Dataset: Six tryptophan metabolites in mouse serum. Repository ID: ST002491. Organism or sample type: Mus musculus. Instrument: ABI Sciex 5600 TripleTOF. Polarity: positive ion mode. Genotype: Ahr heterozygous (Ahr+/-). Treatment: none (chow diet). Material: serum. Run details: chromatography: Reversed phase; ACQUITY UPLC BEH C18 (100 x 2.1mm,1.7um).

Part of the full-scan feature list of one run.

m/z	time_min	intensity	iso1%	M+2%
384.2035	15.28	9.4e2	-	-
833.5761	15.28	7.8e2	-	-
858.5850	15.28	7.7e2	-	-
796.7572	15.28	7.1e2	-	-
531.2582	15.28	6.8e2	-	-
702.4269	15.28	6.6e2	-	-
552.8798	15.28	6.6e2	-	-
769.5893	15.28	6.4e2	-	-
876.5140	15.28	5.7e2	-	-
467.3706	15.28	5.4e2	-	-
820.6052	15.28	5.1e2	-	-
213.1094	15.28	5.0e2	-	-
429.3694	15.28	4.8e2	-	-
480.1321	15.28	4.8e2	-	-
209.1902	15.28	4.5e2	-	-
185.1531	15.28	4.4e2	-	-
793.5443	15.33	1.1e3	-	-
874.5738	15.33	1.0e3	-	-
760.5764	15.33	1.0e3	-	-
606.4168	15.33	9.6e2	-	-
871.8831	15.33	9.2e2	-	-
628.4053	15.33	9.1e2	-	-
866.5716	15.33	9.1e2	-	-
533.3524	15.33	8.7e2	-	-
886.5324	15.33	8.1e2	-	-
288.1532	15.33	6.8e2	-	-
250.1768	15.33	6.7e2	-	-
383.3272	15.33	6.4e2	-	-
617.4030	15.33	6.1e2	-	-
171.1376	15.33	6.0e2	-	-
821.9488	15.33	5.7e2	-	-
354.1842	15.33	5.7e2	-	-
469.1855	15.33	4.6e2	-	-
321.2397	15.37	8.9e2	-	-
809.5757	15.37	8.4e2	-	-
840.5611	15.37	8.2e2	-	-
745.4824	15.37	7.9e2	-	-
863.6331	15.37	7.8e2	-	-
615.4424	15.37	6.0e2	-	-
785.6208	15.37	6.0e2	-	-
712.4721	15.37	5.8e2	-	-
838.5579	15.37	5.5e2	-	-
391.2830	15.37	5.5e2	-	-
818.5888	15.37	5.0e2	-	-
625.9259	15.41	9.9e2	102	-
880.5698	15.41	9.1e2	-	-
824.6466	15.41	6.1e2	-	-
603.9136	15.45	5.9e2	87	-
863.4061	15.50	1.0e3	-	-
762.5367	15.50	7.9e2	-	-
671.4270	15.50	6.2e2	-	-
394.3395	15.50	4.0e2	-	-
400.7644	15.54	1.0e3	-	-
391.3337	15.54	9.8e2	-	-
798.6334	15.54	8.9e2	-	-
606.3977	15.54	8.8e2	-	-
122.0956	15.54	7.8e2	-	-
319.1610	15.54	7.8e2	-	-
435.8064	15.54	7.4e2	-	-
359.1512	15.54	7.1e2	-	-
385.8331	15.54	7.0e2	-	-
98.9603	15.54	6.9e2	-	-
720.9866	15.54	6.4e2	-	-
353.1595	15.54	5.9e2	-	-
436.8067	15.54	5.8e2	-	-
443.3332	15.54	5.0e2	-	-
699.4730	15.54	4.5e2	-	-
872.5517	15.54	4.4e2	-	-
888.5473	15.54	3.5e2	-	-
679.4382	15.58	8.9e2	-	-
717.5577	15.58	7.0e2	-	-
850.5686	15.58	5.8e2	-	-
692.4425	15.63	7.3e2	-	-
701.4535	15.63	6.4e2	-	-
584.3806	15.63	6.4e2	-	-
650.4332	15.63	5.6e2	-	-
606.8907	15.63	4.4e2	-	-
409.7522	15.67	1.0e3	74	-
570.2801	15.67	7.3e2	-	-
870.5444	15.71	6.2e2	-	-
69.9933	15.71	4.0e2	-	-
878.5348	15.76	7.9e2	-	-
717.5813	15.76	7.6e2	-	-
473.3432	15.76	7.5e2	-	-
426.3177	15.76	4.4e2	-	-
714.5397	15.76	4.1e2	-	-
381.3489	15.76	3.5e2	-	-
341.3036	15.84	6.7e2	-	-
562.3276	15.89	8.8e2	-	-
419.7388	15.93	9.0e2	-	-
289.1504	15.93	8.7e2	-	-
718.5913	15.93	7.8e2	-	-
522.3462	15.93	7.5e2	-	-
518.3242	15.93	5.0e2	-	-
799.5630	15.97	1.0e3	-	-
635.4116	15.97	8.3e2	-	-
729.5847	16.02	6.0e2	-	-
394.3362	16.02	5.9e2	-	-
124.0862	16.02	5.7e2	-	-
795.6009	16.02	4.2e2	-	-
78.9986	16.02	3.2e2	-	-
706.5906	16.06	9.8e2	-	-
727.5706	16.06	7.9e2	-	-
409.7538	16.06	6.9e2	65	-
903.4580	16.06	5.5e2	-	-
429.3149	16.10	8.0e2	-	-
538.3817	16.10	7.1e2	-	-
792.5674	16.10	6.9e2	-	-
385.2911	16.10	6.9e2	-	-
902.4556	16.10	4.3e2	-	-
866.5672	16.10	4.3e2	-	-
627.5302	16.10	3.9e2	-	-
880.5750	16.10	3.6e2	-	-
739.5061	16.10	3.5e2	-	-
888.5511	16.10	2.8e2	-	-
826.5332	16.15	1.1e3	-	-
359.1507	16.15	1.0e3	-	-
725.5499	16.15	6.7e2	-	-
741.5567	16.15	3.8e2	-	-
386.3337	16.15	3.7e2	-	-
794.5984	16.15	3.6e2	-	-
935.5912	16.15	3.4e2	-	-
341.1773	16.15	2.5e2	-	-
427.3229	16.19	6.2e2	-	-
862.6256	16.19	5.7e2	-	-
838.5528	16.19	4.9e2	-	-
705.9839	16.19	2.3e2	-	-
865.5569	16.23	3.7e2	-	-
676.4488	16.23	3.5e2	-	-
943.7112	16.23	3.0e2	-	-
730.9770	16.23	2.9e2	-	-
604.5355	16.23	2.9e2	-	-
339.1811	16.27	4.0e2	-	-
794.6818	16.27	3.3e2	-	-
469.3616	16.27	3.3e2	-	-
837.6119	16.32	6.2e2	-	-
854.5516	16.32	5.7e2	-	-
648.4218	16.32	5.0e2	-	-
820.5688	16.32	3.2e2	-	-
707.5975	16.32	3.0e2	-	-
401.7657	16.32	2.3e2	-	-
100.9559	16.32	2.0e2	-	-
311.2937	16.36	9.6e2	-	-
827.5365	16.36	7.6e2	-	-
261.2207	16.36	6.6e2	-	-
758.4893	16.36	4.3e2	-	-
426.3187	16.36	4.3e2	-	-
871.5476	16.36	4.1e2	-	-
431.7464	16.36	3.8e2	-	-
608.3906	16.36	3.6e2	-	-
423.2627	16.36	3.4e2	-	-
510.2806	16.36	3.3e2	-	-
621.3001	16.36	3.2e2	-	-
733.4742	16.36	3.2e2	-	-
613.3987	16.36	3.1e2	-	-
803.6143	16.36	3.1e2	-	-
391.8339	16.36	2.8e2	-	-
309.2780	16.40	8.2e2	-	-
574.3777	16.40	6.6e2	-	-
293.2826	16.40	3.3e2	-	-
488.3040	16.40	2.8e2	-	-
603.5310	16.40	2.6e2	-	-
426.8132	16.40	2.5e2	-	-
291.2677	16.45	4.9e2	-	-
796.5099	16.45	3.7e2	-	-
365.1984	16.45	3.2e2	-	-
785.5867	16.49	7.5e2	-	-
434.7654	16.49	4.5e2	-	-
432.2454	16.49	4.0e2	-	-
774.6216	16.49	3.5e2	-	-
719.5627	16.49	3.5e2	-	-
443.7454	16.49	3.0e2	-	-
789.5200	16.49	3.0e2	-	-
666.4268	16.49	2.9e2	-	-
863.6272	16.49	2.8e2	-	-
476.3108	16.49	2.7e2	-	-
544.3381	16.49	2.0e2	-	-
350.2925	16.53	6.0e2	30	-
776.5161	16.53	4.7e2	-	-
403.3136	16.53	4.3e2	-	-
393.7551	16.53	4.2e2	77	-
814.7979	16.53	4.2e2	-	-
353.1585	16.53	3.5e2	-	-
935.5831	16.53	3.1e2	-	-
423.7723	16.53	2.1e2	-	-
844.5977	16.53	1.7e2	-	-
560.3675	16.58	9.4e2	-	-
764.5438	16.58	5.2e2	-	-
469.3579	16.58	4.3e2	-	-
878.5426	16.58	4.3e2	-	-
533.3548	16.58	4.3e2	-	-
591.3854	16.58	3.1e2	-	-
551.5017	16.58	1.9e2	-	-
770.5931	16.62	4.5e2	-	-
353.2964	16.62	4.0e2	-	-
705.4629	16.62	3.7e2	-	-
368.3367	16.62	2.4e2	-	-
639.4191	16.62	1.6e2	-	-
351.2878	16.66	6.0e2	-	-
372.3092	16.66	4.9e2	-	-
688.4584	16.66	2.0e2	-	-
576.4037	16.71	7.3e2	-	-
819.5737	16.71	2.3e2	-	-
887.5582	16.75	2.0e2	-	-
229.2153	16.79	1.1e3	-	-
341.1647	16.79	7.1e2	-	-
835.6028	16.79	4.5e2	-	-
899.6898	16.79	2.9e2	-	-
878.5734	16.79	2.7e2	-	-
706.4615	16.84	1.1e3	-	-
805.6155	16.84	1.1e3	-	-
853.5511	16.84	9.8e2	-	-
861.6111	16.84	4.6e2	74	-
639.4935	16.84	4.0e2	-	-
824.5625	16.84	3.0e2	-	-
619.4383	16.84	2.5e2	-	-
383.3238	16.84	2.4e2	-	-
421.2315	16.84	2.2e2	-	-
409.1612	16.84	2.1e2	-	-
738.5003	16.88	7.3e2	-	-
910.5188	16.88	5.7e2	-	-
441.2082	16.88	5.6e2	-	-
774.5607	16.88	5.3e2	-	-
766.6497	16.88	5.2e2	51	-
774.6120	16.88	5.0e2	-	-
686.4406	16.88	4.7e2	-	-
60.0441	16.88	4.3e2	-	-
902.5367	16.88	4.1e2	-	-
575.4084	16.88	3.7e2	-	-
760.5010	16.88	3.6e2	-	-
614.4843	16.88	3.6e2	-	-
845.5430	16.88	3.5e2	-	-
775.5758	16.88	3.3e2	-	-
445.3374	16.88	2.9e2	-	-
578.5202	16.88	2.9e2	-	-
85.9402	16.88	2.5e2	-	-
482.4033	16.92	9.8e2	38	-
702.4635	16.92	8.0e2	-	-
531.3850	16.92	7.7e2	-	-
367.3349	16.92	5.4e2	-	-
814.5402	16.92	4.7e2	60	-
421.3514	16.92	4.6e2	-	-
526.4296	16.92	4.6e2	-	-
599.4979	16.92	4.1e2	-	-
788.5344	16.92	3.7e2	-	-
865.5628	16.92	3.1e2	-	-
829.6318	16.92	3.0e2	-	-
874.5727	16.92	2.8e2	-	-
795.6863	16.92	2.6e2	-	-
797.7636	16.92	2.4e2	-	-
776.5660	16.92	2.4e2	-	-
378.3563	16.92	2.4e2	-	-
795.6098	16.92	2.3e2	-	-
426.8179	16.92	1.9e2	-	-
341.3043	16.97	8.2e2	-	-
422.3830	16.97	6.9e2	-	-
803.6079	16.97	6.4e2	-	-
510.4336	16.97	5.1e2	-	-
850.5790	16.97	5.1e2	-	-
336.3232	16.97	2.2e2	-	-
90.5066	16.97	1.9e2	-	-
136.1117	16.97	1.5e2	-	-
438.3775	17.01	1.0e3	-	-
394.3493	17.01	7.9e2	-	-
755.5388	17.01	6.5e2	-	-
219.1739	17.01	5.6e2	-	-
488.3617	17.01	5.5e2	-	-
465.3767	17.01	5.3e2	-	-
377.3247	17.01	5.2e2	-	-
762.5021	17.01	5.2e2	56	-
740.6360	17.01	3.9e2	-	-
98.0000	17.01	2.0e2	-	-
663.4527	17.09	3.9e2	-	-
367.1947	17.18	9.4e2	-	-
764.5501	17.18	8.5e2	-	-
309.1297	17.18	7.2e2	-	-
250.1775	17.18	7.1e2	-	-
901.7050	17.18	5.4e2	-	-
841.6342	17.18	5.1e2	-	-
213.1088	17.18	5.0e2	-	-
724.5373	17.18	4.5e2	-	-
469.3633	17.18	4.5e2	-	-
732.5752	17.18	4.4e2	-	-
745.5789	17.18	4.3e2	-	-
840.5642	17.18	3.5e2	-	-
687.4894	17.18	3.5e2	-	-
283.2619	17.18	2.6e2	-	-
862.6278	17.22	1.1e3	-	-
925.7035	17.22	1.0e3	46	-
860.6010	17.22	9.9e2	-	-
836.6092	17.22	9.7e2	-	-
397.1819	17.22	9.1e2	-	-
335.1246	17.22	8.3e2	-	-
809.5883	17.22	8.2e2	-	-
798.6320	17.22	8.1e2	-	-
769.5900	17.22	8.0e2	-	-
835.5971	17.22	8.0e2	-	-
439.3388	17.22	7.0e2	-	-
864.5586	17.22	6.4e2	-	-
864.6458	17.22	6.4e2	-	-
228.1950	17.22	6.2e2	-	-
321.3140	17.22	5.8e2	-	-
738.5424	17.22	5.2e2	-	-
722.4976	17.22	4.8e2	-	-
568.3404	17.22	4.6e2	-	-
243.8833	17.22	4.3e2	-	-
69.9932	17.22	4.0e2	-	-
551.4983	17.22	3.7e2	-	-
900.6910	17.22	3.6e2	-	-
583.3209	17.22	3.6e2	-	-
399.2514	17.22	3.6e2	-	-
737.4749	17.22	3.3e2	-	-
664.4922	17.22	3.1e2	-	-
880.5614	17.22	3.1e2	-	-
930.5681	17.22	2.9e2	-	-
729.4778	17.22	2.9e2	-	-
150.1270	17.22	2.2e2	-	-
785.6180	17.27	1.1e3	-	-
794.5788	17.27	9.7e2	-	-
509.2752	17.27	7.8e2	-	-
774.6250	17.27	7.6e2	-	-
770.5920	17.27	7.3e2	-	-
337.2725	17.27	6.7e2	-	-
800.6671	17.27	6.0e2	-	-
878.5349	17.27	5.6e2	-	-
814.5484	17.27	5.3e2	-	-
339.2905	17.27	5.2e2	-	-
355.0705	17.27	5.1e2	-	-
754.5698	17.27	5.0e2	-	-
353.1581	17.27	5.0e2	-	-
817.6344	17.27	4.7e2	-	-
941.6991	17.27	4.0e2	-	-
397.7528	17.27	3.9e2	-	-
236.1644	17.27	3.6e2	-	-
108.0801	17.27	3.2e2	-	-
100.9558	17.27	2.7e2	-	-
675.6720	17.27	2.6e2	-	-
733.4772	17.27	2.6e2	-	-
311.1503	17.31	9.4e2	-	-
219.2095	17.31	7.6e2	-	-
354.1718	17.31	6.8e2	-	-
432.2375	17.31	3.9e2	-	-
564.4012	17.31	3.8e2	-	-
838.1615	17.31	3.6e2	-	-
765.5623	17.31	3.5e2	-	-
729.4860	17.31	3.1e2	-	-
342.2769	17.44	8.9e2	60	-
794.6789	17.44	2.1e2	-	-
401.3408	17.48	8.7e2	-	-
723.5354	17.48	7.2e2	-	-
752.5547	17.48	5.1e2	-	-
851.5782	17.48	4.1e2	-	-
502.3269	17.48	2.9e2	-	-
70.9907	17.48	1.4e2	-	-
602.4114	17.53	4.6e2	-	-
874.5777	17.53	2.8e2	-	-
548.2990	17.57	6.5e2	-	-
755.5489	17.57	4.7e2	-	-
476.3115	17.57	3.5e2	-	-
406.7391	17.57	3.3e2	53	-
786.5282	17.57	2.6e2	-	-
818.6332	17.57	2.6e2	-	-
789.5409	17.57	2.5e2	-	-
337.1632	17.57	2.4e2	-	-
709.5132	17.57	2.3e2	-	-
868.5382	17.61	4.0e2	-	-
725.5511	17.61	2.2e2	-	-
765.5385	17.66	6.4e2	-	-
427.2505	17.66	3.8e2	-	-
839.5719	17.66	3.4e2	-	-
526.2912	17.66	2.3e2	-	-
904.5550	17.66	1.8e2	-	-
826.6250	17.70	8.5e2	-	-
838.1518	17.70	6.2e2	-	-
98.9607	17.70	4.3e2	-	-
766.5631	17.70	3.9e2	-	-
767.6538	17.70	3.9e2	-	-
792.6308	17.70	3.8e2	-	-
313.2721	17.70	2.8e2	-	-
823.5552	17.74	8.3e2	-	-
413.2655	17.74	7.1e2	42	-
349.2109	17.74	6.3e2	-	-
745.5919	17.74	4.4e2	-	-
746.5812	17.74	4.4e2	-	-
221.1529	17.74	4.3e2	-	-
467.2416	17.74	3.0e2	-	-
393.2964	17.74	3.0e2	-	-
788.5403	17.74	2.8e2	-	-
761.5839	17.79	7.4e2	-	-
796.7578	17.79	6.9e2	-	-
814.6112	17.79	5.7e2	-	-
864.6382	17.79	5.6e2	-	-
663.4482	17.79	5.3e2	-	-
740.5650	17.79	3.7e2	-	-
195.1008	17.79	3.1e2	-	-
718.5911	17.79	2.8e2	-	-
746.5601	17.79	2.8e2	-	-
827.6281	17.83	1.0e3	-	-
731.5732	17.83	7.8e2	-	-
906.5649	17.83	5.8e2	-	-
